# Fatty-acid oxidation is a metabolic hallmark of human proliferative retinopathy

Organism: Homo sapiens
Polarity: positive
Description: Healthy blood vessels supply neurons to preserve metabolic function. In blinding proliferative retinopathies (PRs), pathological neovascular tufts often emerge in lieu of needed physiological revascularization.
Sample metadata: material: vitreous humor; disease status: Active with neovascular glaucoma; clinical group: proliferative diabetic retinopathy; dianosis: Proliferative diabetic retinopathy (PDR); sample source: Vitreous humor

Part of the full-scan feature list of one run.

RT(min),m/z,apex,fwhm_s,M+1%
7.53,309.161,6.8e5,4,9
7.53,516.210,2.0e5,4,24
7.53,652.185,1.8e5,4,30
7.53,456.273,1.7e5,3,-
7.53,723.258,1.5e5,4,32
7.53,536.165,1.2e5,58,-
7.53,526.165,1.0e5,4,-
7.53,597.239,8.9e4,3,-
7.53,445.120,8.9e4,39,-
7.54,132.102,7.2e5,8,-
7.54,385.199,2.0e5,4,-
7.54,581.111,1.6e5,5,27
7.54,513.124,1.5e5,5,-
7.54,445.136,1.5e5,5,19
7.54,238.088,1.2e5,6,-
7.54,151.084,1.0e5,4,-
7.55,180.990,1.0e5,14,-
7.55,282.160,9.9e4,3,-
7.56,306.075,1.3e6,6,8
7.56,178.024,1.2e5,7,-
7.56,510.038,1.0e5,6,-
7.56,313.999,9.0e4,7,-
7.57,102.128,1.2e6,8,5
7.57,148.097,5.6e5,5,6
7.57,192.061,2.3e5,4,-
7.57,130.086,1.9e5,5,-
7.58,328.036,1.1e5,3,-
7.60,132.102,7.4e5,5,7
7.60,159.969,1.7e5,14,-
7.60,239.149,1.4e5,15,-
7.60,110.020,9.2e4,19,-
7.60,182.985,1.8e6,10,5
7.60,171.149,1.6e6,9,-
7.60,141.959,1.1e6,9,4
7.60,144.982,9.3e5,7,-
7.60,83.060,5.9e5,15,-
7.60,146.980,4.1e5,17,-
7.60,138.995,2.4e5,14,-
7.60,226.069,2.3e5,4,-
7.60,113.964,1.6e5,14,-
7.60,303.884,1.4e5,2,-
7.60,128.107,1.2e5,39,-
7.60,140.996,1.1e5,5,-
7.60,171.993,1.1e5,6,-
7.60,130.966,9.9e4,5,-
7.60,230.140,9.0e4,28,-
7.61,149.023,5.7e5,16,-
7.61,250.178,4.1e5,6,11
7.61,130.159,3.4e5,41,-
7.61,300.107,3.3e5,3,-
7.61,136.022,2.7e5,78,-
7.61,172.094,1.2e5,6,-
7.62,202.068,1.5e6,3,5
7.62,216.923,1.1e5,4,-
7.63,184.986,4.5e5,5,-
7.63,139.988,2.4e5,4,-
7.63,236.186,2.3e5,4,13
7.63,164.930,1.8e5,4,-
7.63,186.981,1.7e5,5,-
7.63,143.959,1.4e5,5,-
7.63,223.988,1.2e5,12,-
7.63,142.948,1.1e5,4,-
7.64,162.076,1.4e5,5,-
7.64,446.888,1.3e5,2,-
7.64,242.042,9.6e4,4,-
7.65,122.924,1.2e6,2,-
7.65,242.925,9.8e5,2,-
7.65,106.951,2.2e5,4,-
7.65,174.938,1.8e5,3,-
7.65,218.042,1.7e5,3,-
7.65,378.900,1.4e5,2,-
7.65,316.081,1.2e5,3,-
7.65,394.874,1.1e5,2,-
7.65,106.086,9.9e4,4,-
7.65,180.904,9.0e4,2,-
7.66,114.091,7.2e5,14,-
7.66,118.065,6.0e5,17,-
7.66,266.152,3.3e5,5,-
7.66,76.076,1.0e5,3,-
7.67,120.065,1.3e6,2,-
7.67,124.923,1.0e6,2,-
7.67,258.899,8.4e5,6,3
7.67,217.107,5.8e5,22,-
7.67,193.998,2.2e5,5,-
7.67,410.848,1.2e5,2,-
7.67,494.809,1.1e5,3,-
7.67,342.861,1.1e5,9,-
7.67,260.186,1.0e5,4,-
7.67,196.878,9.3e4,10,-
7.68,197.975,6.1e5,2,-
7.68,102.055,5.7e5,2,-
7.68,179.982,4.9e5,2,-
7.68,118.123,3.4e5,4,9
7.68,426.822,1.9e5,8,-
7.69,190.912,1.5e6,3,3
7.69,174.896,1.3e5,5,-
7.69,252.045,1.2e5,5,-
7.69,352.816,1.2e5,4,-
7.70,458.770,7.3e5,3,8
7.70,542.731,6.5e5,3,8
